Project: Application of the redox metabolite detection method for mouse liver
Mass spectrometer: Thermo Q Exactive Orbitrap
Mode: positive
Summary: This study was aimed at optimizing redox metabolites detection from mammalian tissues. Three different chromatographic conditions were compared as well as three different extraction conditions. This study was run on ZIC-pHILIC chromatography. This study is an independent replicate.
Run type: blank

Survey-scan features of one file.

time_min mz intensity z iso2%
19.27 272.258 1.5e5 - -
19.27 438.379 1.5e5 - -
19.27 664.463 1.5e5 - -
19.27 300.201 1.5e5 - -
19.27 344.228 1.5e5 - -
19.27 444.332 1.3e5 - -
19.27 322.295 1.3e5 - -
19.27 447.347 1.2e5 - -
19.27 468.390 1.2e5 - -
19.27 250.086 1.1e5 - -
19.27 214.180 1.1e5 - -
19.27 512.416 1.1e5 - -
19.27 225.196 1.0e5 - -
19.27 212.165 1.0e5 - -
19.27 256.175 1.0e5 - -
19.27 125.107 9.3e4 - -
19.27 305.268 8.0e4 - -
19.27 251.047 7.1e4 - -
19.27 371.315 7.0e4 - -
19.27 311.164 5.2e4 - -
19.27 533.326 5.1e4 - -
19.27 327.078 4.6e4 - -
19.27 308.279 4.6e4 - -
19.27 275.258 4.5e4 - -
19.27 91.054 4.3e4 - -
19.27 206.139 3.9e4 - -
19.29 332.331 2.7e6 - -
19.29 139.050 3.0e5 - -
19.29 379.238 2.6e5 1 -
19.29 425.287 2.6e5 - -
19.29 139.123 1.9e5 - -
19.29 164.921 1.3e5 - -
19.29 464.374 1.3e5 - -
19.29 111.092 1.1e5 - -
19.29 172.116 1.0e5 - -
19.29 113.107 6.7e4 - -
19.29 170.118 6.2e4 - -
19.29 204.913 5.4e4 - -
19.29 164.128 5.1e4 - -
19.29 261.131 5.0e4 - -
19.29 416.373 4.6e4 - -
19.29 230.175 4.4e4 - -
19.29 405.300 3.7e4 - -
19.29 216.159 3.2e4 - -
19.42 351.937 3.3e4 - -
19.47 98.984 7.0e4 - -
19.49 366.869 3.3e4 - -
19.52 127.075 4.3e4 - -
19.85 135.102 6.2e5 - -
19.85 139.050 6.9e4 - -
19.97 296.918 5.2e4 - -
20.02 454.842 3.6e4 - -
20.05 135.102 6.2e5 - -
20.05 358.892 3.2e4 - -
20.07 274.910 4.5e5 - -
20.07 168.946 3.5e5 - -
20.07 484.896 8.4e4 - -
20.07 552.811 5.0e4 - -
20.10 128.954 3.0e6 - -
20.10 140.972 2.0e5 - -
20.10 446.846 8.5e4 - -
20.10 139.050 7.7e4 - -
20.10 252.928 6.0e4 - -
20.12 135.102 6.4e5 - -
20.15 380.874 1.1e5 - -
20.17 234.918 6.4e5 - -
20.17 546.793 4.1e4 - -
20.20 180.964 1.7e5 - -
20.20 378.905 4.0e4 - -
20.22 139.050 5.7e4 - -
20.25 206.943 5.6e4 - -
20.25 157.086 3.1e4 - -
20.27 98.984 7.1e4 - -
20.27 533.326 6.3e4 - -
20.32 284.920 5.6e4 - -
20.37 98.984 6.7e4 - -
20.55 139.018 1.1e5 - -
20.78 139.050 7.8e4 - -
20.80 139.018 1.2e5 - -
20.93 98.984 6.3e4 - -
